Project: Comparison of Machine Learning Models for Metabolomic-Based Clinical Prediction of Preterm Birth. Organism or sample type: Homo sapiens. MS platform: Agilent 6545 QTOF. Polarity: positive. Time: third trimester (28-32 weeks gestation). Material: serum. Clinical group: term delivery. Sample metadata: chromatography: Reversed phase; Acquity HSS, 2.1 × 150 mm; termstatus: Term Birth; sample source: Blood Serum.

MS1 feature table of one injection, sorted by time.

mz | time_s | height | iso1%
580.295 | 658 | 5.6e2 | -
200.084 | 658 | 4.1e2 | -
92.503 | 659 | 5.3e2 | -
621.901 | 659 | 5.5e2 | -
609.338 | 660 | 4.2e2 | -
254.247 | 660 | 3.5e2 | -
618.921 | 660 | 4.8e2 | -
347.161 | 660 | 5.2e2 | -
253.144 | 661 | 1.4e3 | -
639.385 | 661 | 3.5e2 | -
309.205 | 661 | 3.8e2 | -
380.190 | 662 | 1.6e3 | 20
621.399 | 662 | 8.3e2 | -
795.542 | 663 | 7.2e2 | 43
340.393 | 663 | 5.7e2 | -
409.266 | 663 | 1.1e3 | 43
414.326 | 663 | 3.6e2 | -
504.326 | 664 | 1.9e3 | 61
502.350 | 664 | 4.7e2 | -
319.224 | 664 | 3.6e2 | -
599.888 | 665 | 6.2e2 | -
605.421 | 665 | 4.7e2 | -
501.849 | 666 | 8.7e2 | -
101.949 | 666 | 3.7e2 | -
92.006 | 666 | 3.7e2 | -
599.386 | 666 | 9.4e2 | -
596.908 | 667 | 5.0e2 | 64
327.249 | 667 | 5.5e2 | -
102.970 | 669 | 3.9e2 | -
116.971 | 670 | 5.4e2 | -
145.985 | 670 | 3.4e2 | -
482.814 | 671 | 8.3e2 | -
751.515 | 671 | 7.0e2 | -
480.337 | 672 | 4.0e2 | -
352.245 | 672 | 1.3e3 | -
575.397 | 672 | 4.1e2 | -
92.005 | 672 | 3.6e2 | -
297.240 | 672 | 4.5e2 | -
482.313 | 673 | 1.7e3 | 19
581.363 | 673 | 3.9e2 | -
130.159 | 673 | 3.7e2 | -
384.251 | 674 | 3.4e2 | -
366.207 | 674 | 2.0e3 | 26
479.835 | 674 | 7.5e2 | -
577.875 | 674 | 6.3e2 | -
577.373 | 675 | 1.0e3 | -
574.895 | 676 | 5.3e2 | -
349.177 | 676 | 1.4e3 | -
672.433 | 677 | 3.5e2 | -
551.353 | 678 | 3.8e2 | -
385.168 | 678 | 6.4e2 | -
441.184 | 678 | 4.1e2 | -
439.188 | 678 | 1.2e3 | -
190.599 | 678 | 4.1e2 | -
509.308 | 678 | 3.7e2 | -
460.268 | 678 | 3.7e2 | -
122.054 | 679 | 1.4e3 | -
211.112 | 679 | 6.7e2 | -
463.302 | 679 | 5.4e2 | -
507.327 | 680 | 5.1e2 | -
331.223 | 680 | 3.5e2 | -
457.822 | 680 | 5.0e2 | -
384.252 | 680 | 3.8e2 | -
650.420 | 680 | 3.6e2 | -
361.177 | 680 | 2.0e3 | 24
460.300 | 680 | 1.1e3 | 59
555.360 | 680 | 9.9e2 | 65
391.187 | 682 | 1.2e3 | -
552.882 | 682 | 5.7e2 | 64
467.307 | 682 | 5.5e2 | 64
419.276 | 682 | 4.6e2 | -
375.249 | 682 | 4.5e2 | -
352.245 | 682 | 3.6e2 | -
707.489 | 683 | 3.9e2 | -
80.940 | 684 | 3.8e2 | -
101.071 | 684 | 3.6e2 | -
123.964 | 684 | 3.4e2 | -
180.138 | 685 | 3.4e2 | -
533.849 | 686 | 4.2e2 | -
201.976 | 686 | 3.9e2 | -
313.213 | 686 | 3.7e2 | -
140.068 | 686 | 3.6e2 | -
479.260 | 687 | 5.1e2 | -
327.229 | 688 | 1.1e3 | 27
723.427 | 688 | 9.0e2 | 46
92.503 | 688 | 4.6e2 | -
291.229 | 688 | 3.7e2 | -
100.076 | 688 | 3.4e2 | -
186.981 | 688 | 5.0e2 | -
321.239 | 689 | 5.3e2 | -
325.213 | 690 | 1.1e3 | -
561.396 | 690 | 3.8e2 | -
533.347 | 690 | 7.6e2 | -
303.231 | 690 | 5.5e2 | -
628.406 | 690 | 3.8e2 | 70
530.869 | 691 | 4.8e2 | 66
348.289 | 691 | 4.1e2 | -
438.287 | 693 | 5.8e2 | 44
130.159 | 694 | 3.4e2 | -
145.955 | 695 | 3.5e2 | -
140.068 | 696 | 3.4e2 | -
512.502 | 697 | 1.6e3 | 34
511.836 | 697 | 5.0e2 | -
369.427 | 698 | 1.3e3 | -
508.856 | 698 | 4.2e2 | -
511.334 | 698 | 6.8e2 | -
101.071 | 698 | 4.5e2 | -
606.394 | 699 | 4.8e2 | -
311.218 | 701 | 1.0e3 | -
92.503 | 702 | 3.7e2 | -
130.159 | 703 | 3.5e2 | -
226.951 | 703 | 3.4e2 | -
78.999 | 704 | 3.4e2 | -
584.380 | 705 | 4.1e2 | -
341.265 | 706 | 1.1e3 | -
111.117 | 706 | 8.6e2 | -
332.279 | 706 | 8.3e2 | -
385.292 | 706 | 4.6e2 | -
327.228 | 706 | 4.5e2 | -
199.169 | 707 | 1.1e3 | -
496.329 | 709 | 5.4e2 | 57
305.245 | 710 | 3.6e2 | -
489.321 | 710 | 4.9e2 | -
101.071 | 713 | 3.6e2 | -
100.112 | 715 | 1.0e3 | -
562.367 | 715 | 3.5e2 | -
335.150 | 715 | 1.8e3 | 23
566.621 | 715 | 4.7e2 | -
317.178 | 715 | 3.7e2 | -
279.231 | 715 | 6.2e2 | -
467.537 | 716 | 3.4e2 | -
103.955 | 716 | 2.0e3 | -
121.966 | 717 | 8.3e2 | -
467.307 | 717 | 3.8e2 | -
466.534 | 718 | 8.3e2 | -
355.281 | 719 | 9.9e2 | -
145.985 | 719 | 4.9e2 | -
123.964 | 719 | 4.6e2 | -
311.255 | 719 | 1.6e3 | 19
374.302 | 719 | 5.7e2 | -
254.247 | 720 | 3.8e2 | -
378.356 | 720 | 3.6e2 | -
350.304 | 720 | 5.5e2 | -
305.246 | 721 | 5.0e2 | -
489.354 | 721 | 1.2e3 | 33
326.162 | 721 | 4.7e2 | -
509.379 | 721 | 4.5e2 | -
564.606 | 722 | 9.6e2 | 41
90.976 | 722 | 9.2e2 | -
511.336 | 722 | 3.9e2 | -
266.172 | 722 | 3.5e2 | -
491.368 | 722 | 3.4e2 | -
226.951 | 722 | 1.2e3 | -
327.228 | 722 | 1.1e3 | -
533.380 | 722 | 4.2e2 | -
432.331 | 722 | 4.3e2 | -
415.304 | 722 | 3.9e2 | -
487.338 | 723 | 3.5e2 | -
140.068 | 723 | 6.1e2 | -
311.146 | 723 | 4.0e2 | -
485.111 | 723 | 3.8e2 | -
365.135 | 724 | 3.4e2 | -
80.940 | 727 | 4.8e2 | -
124.087 | 728 | 1.1e3 | -
101.071 | 728 | 3.8e2 | -
105.953 | 728 | 8.7e2 | -
123.964 | 729 | 3.7e2 | -
180.138 | 730 | 4.6e2 | -
130.159 | 731 | 5.0e2 | -
256.263 | 731 | 4.5e2 | -
385.166 | 732 | 1.4e3 | 24
329.247 | 732 | 8.4e2 | -
441.202 | 732 | 6.6e2 | -
356.352 | 732 | 3.5e2 | -
333.276 | 733 | 6.1e2 | -
450.320 | 733 | 3.4e2 | -
373.210 | 734 | 8.6e2 | -
427.244 | 734 | 4.7e2 | -
78.999 | 734 | 3.4e2 | -
314.268 | 735 | 6.0e2 | -
311.150 | 735 | 1.4e3 | -
90.976 | 735 | 3.7e2 | -
379.137 | 735 | 5.5e2 | -
495.568 | 736 | 1.2e3 | -
313.147 | 736 | 4.3e2 | -
254.247 | 737 | 4.3e2 | -
216.923 | 737 | 3.4e2 | -
111.020 | 738 | 5.7e2 | -
99.969 | 738 | 5.8e2 | -
525.349 | 739 | 3.9e2 | -
243.884 | 739 | 3.4e2 | -
284.910 | 739 | 3.6e2 | -
203.931 | 740 | 3.5e2 | -
520.580 | 741 | 5.3e2 | -
247.166 | 741 | 4.1e2 | -
305.247 | 741 | 1.4e3 | -
365.159 | 741 | 4.1e2 | -
429.153 | 741 | 7.2e2 | -
349.210 | 742 | 8.6e2 | -
417.198 | 742 | 3.9e2 | -
508.580 | 742 | 4.7e2 | -
414.326 | 742 | 4.6e2 | -
157.083 | 742 | 3.7e2 | -
114.956 | 742 | 3.8e2 | -
123.092 | 743 | 1.5e3 | -
381.203 | 744 | 5.2e2 | -
101.071 | 744 | 3.4e2 | -
535.396 | 744 | 3.4e2 | -
100.956 | 744 | 4.8e2 | -
116.972 | 745 | 1.2e3 | -
282.278 | 745 | 4.6e2 | -
576.331 | 745 | 4.4e2 | -
98.961 | 745 | 1.4e3 | -
139.987 | 745 | 8.6e2 | -
145.955 | 746 | 1.1e3 | -
140.995 | 746 | 8.4e2 | -
75.945 | 746 | 5.1e2 | -
118.967 | 746 | 4.6e2 | -
654.330 | 746 | 3.5e2 | -
243.884 | 746 | 3.8e2 | -
438.320 | 747 | 3.6e2 | -
569.569 | 747 | 3.4e2 | -
559.394 | 748 | 5.5e2 | -
515.369 | 748 | 3.5e2 | -
727.274 | 749 | 1.4e3 | 36
405.154 | 749 | 1.0e3 | -
463.338 | 749 | 9.1e2 | -
568.565 | 749 | 6.8e2 | -
376.318 | 749 | 5.2e2 | -
485.321 | 749 | 5.1e2 | -
303.154 | 749 | 3.5e2 | -
441.296 | 749 | 3.4e2 | -
407.150 | 749 | 3.4e2 | -
140.068 | 749 | 1.3e3 | -
489.354 | 749 | 1.0e3 | 34
90.976 | 749 | 8.8e2 | -
513.353 | 749 | 6.2e2 | -
437.192 | 749 | 6.2e2 | -
353.266 | 749 | 5.9e2 | -
393.198 | 749 | 5.8e2 | -
266.173 | 749 | 5.3e2 | -
325.210 | 749 | 4.6e2 | -
507.364 | 749 | 3.9e2 | -
557.378 | 749 | 1.1e3 | -
341.159 | 749 | 5.8e2 | -
343.221 | 749 | 4.6e2 | -
561.411 | 749 | 4.4e2 | -
511.335 | 749 | 3.7e2 | -
579.358 | 749 | 3.7e2 | -
707.376 | 749 | 3.4e2 | -
281.247 | 750 | 5.5e2 | -
509.380 | 750 | 1.5e3 | 30
531.363 | 750 | 5.8e2 | -
487.338 | 751 | 7.1e2 | -
453.346 | 752 | 4.2e2 | -
381.202 | 752 | 4.1e2 | -
638.606 | 752 | 4.1e2 | -
383.200 | 752 | 3.6e2 | -
477.354 | 754 | 3.8e2 | -
134.118 | 754 | 1.0e3 | -
145.955 | 754 | 9.1e2 | -
460.268 | 754 | 5.6e2 | -
118.967 | 754 | 4.9e2 | -
186.981 | 755 | 1.5e3 | -
123.964 | 755 | 3.6e2 | -
139.987 | 755 | 6.4e2 | -
75.945 | 755 | 4.3e2 | -
376.318 | 756 | 1.2e3 | 34
399.393 | 756 | 5.6e2 | -
114.956 | 756 | 3.8e2 | -
284.910 | 756 | 4.2e2 | -
140.995 | 757 | 8.3e2 | -
99.969 | 757 | 5.2e2 | -
350.213 | 757 | 3.7e2 | -
535.396 | 757 | 4.1e2 | -
548.611 | 758 | 4.6e2 | -
243.884 | 758 | 4.7e2 | -
145.985 | 759 | 4.4e2 | -
180.138 | 760 | 3.9e2 | -
100.956 | 760 | 3.6e2 | -
536.611 | 762 | 4.1e2 | -
363.181 | 764 | 5.8e2 | -
101.071 | 766 | 3.4e2 | -
431.383 | 767 | 1.5e3 | 23
437.192 | 769 | 3.7e2 | -
123.964 | 769 | 3.6e2 | -
254.247 | 772 | 4.1e2 | -
552.634 | 772 | 7.0e2 | -
430.912 | 772 | 5.4e2 | -
491.369 | 773 | 2.0e3 | -
469.387 | 773 | 1.0e3 | 33
514.445 | 773 | 5.8e2 | -
521.419 | 773 | 4.0e2 | -
535.333 | 773 | 3.7e2 | -
369.297 | 773 | 3.5e2 | -
431.383 | 776 | 1.4e3 | 29
708.510 | 776 | 3.5e2 | -
584.486 | 776 | 4.6e2 | -
424.282 | 777 | 4.6e2 | -
513.351 | 777 | 1.1e3 | -
250.177 | 777 | 7.3e2 | -
583.394 | 778 | 1.3e3 | 33
537.411 | 778 | 8.1e2 | -
216.923 | 778 | 7.8e2 | -
266.173 | 778 | 7.6e2 | -
559.393 | 778 | 4.9e2 | -
511.336 | 778 | 4.2e2 | -
605.374 | 778 | 3.4e2 | -
158.964 | 778 | 1.6e3 | -
90.976 | 778 | 1.4e3 | -
140.068 | 778 | 9.2e2 | -
489.354 | 778 | 7.7e2 | -
294.938 | 778 | 5.8e2 | -
437.192 | 778 | 5.8e2 | -
493.324 | 778 | 4.5e2 | -
476.294 | 778 | 3.7e2 | -
535.334 | 778 | 3.6e2 | -
586.503 | 778 | 1.2e3 | 34
515.369 | 778 | 9.7e2 | 30
675.378 | 778 | 4.9e2 | -
514.355 | 778 | 3.4e2 | -
541.384 | 779 | 4.1e2 | -
537.351 | 779 | 3.7e2 | -
397.215 | 780 | 7.0e2 | -
362.926 | 780 | 3.8e2 | -
395.219 | 781 | 1.9e3 | 23
130.159 | 783 | 3.9e2 | -
186.981 | 783 | 7.0e2 | -
460.269 | 783 | 4.7e2 | -
98.961 | 783 | 3.9e2 | -
431.383 | 783 | 3.8e2 | -
140.995 | 783 | 3.6e2 | -
184.986 | 783 | 2.0e3 | -
143.959 | 783 | 1.1e3 | -
105.953 | 783 | 5.0e2 | -
429.403 | 783 | 4.2e2 | -
116.972 | 784 | 6.1e2 | -
139.987 | 784 | 4.2e2 | -
145.955 | 784 | 6.5e2 | -
121.966 | 784 | 5.8e2 | -
90.507 | 784 | 3.4e2 | -
708.509 | 785 | 4.6e2 | -
514.445 | 785 | 5.0e2 | -
406.328 | 786 | 1.8e3 | 21
489.353 | 786 | 4.6e2 | -
352.896 | 786 | 3.5e2 | -
90.976 | 787 | 1.1e3 | -
617.473 | 787 | 5.0e2 | -
218.920 | 787 | 4.3e2 | -
457.325 | 787 | 4.2e2 | -
615.458 | 787 | 4.2e2 | -
243.941 | 787 | 9.3e2 | -
557.378 | 787 | 6.3e2 | -
523.359 | 787 | 4.7e2 | -
493.324 | 787 | 4.0e2 | -
513.351 | 787 | 1.7e3 | 29
535.396 | 787 | 1.7e3 | 31
607.390 | 787 | 1.3e3 | 27
535.333 | 787 | 6.2e2 | -
266.173 | 787 | 4.7e2 | -
558.471 | 787 | 3.7e2 | -
140.068 | 788 | 1.2e3 | -
437.192 | 788 | 6.4e2 | -
407.169 | 788 | 3.9e2 | -
589.442 | 788 | 4.4e2 | -
339.181 | 789 | 6.4e2 | -
382.204 | 789 | 7.5e2 | -
586.503 | 789 | 5.3e2 | -
517.385 | 791 | 3.7e2 | -
708.509 | 792 | 4.4e2 | -
504.322 | 793 | 4.2e2 | -
460.268 | 794 | 4.9e2 | -
123.964 | 797 | 3.5e2 | -
180.138 | 799 | 4.9e2 | -
254.247 | 799 | 3.4e2 | -
247.167 | 800 | 3.5e2 | -
123.964 | 801 | 3.8e2 | -
247.166 | 807 | 3.6e2 | -
90.976 | 807 | 3.9e2 | -
80.940 | 812 | 4.3e2 | -
111.020 | 815 | 3.4e2 | -
123.964 | 815 | 3.4e2 | -
130.159 | 817 | 4.6e2 | -
123.964 | 820 | 3.8e2 | -
494.565 | 822 | 6.5e2 | -
90.976 | 825 | 3.4e2 | -
365.135 | 827 | 9.5e2 | -
145.985 | 828 | 4.2e2 | -
161.969 | 828 | 3.7e2 | -
247.167 | 829 | 3.9e2 | -
111.020 | 830 | 4.0e2 | -
101.070 | 832 | 3.5e2 | -
80.940 | 832 | 3.7e2 | -
337.104 | 833 | 3.5e2 | -
460.268 | 833 | 3.6e2 | -
122.096 | 835 | 5.0e2 | -
617.473 | 835 | 3.6e2 | -
105.953 | 835 | 7.0e2 | -
224.164 | 837 | 5.5e2 | -
121.966 | 838 | 7.2e2 | -
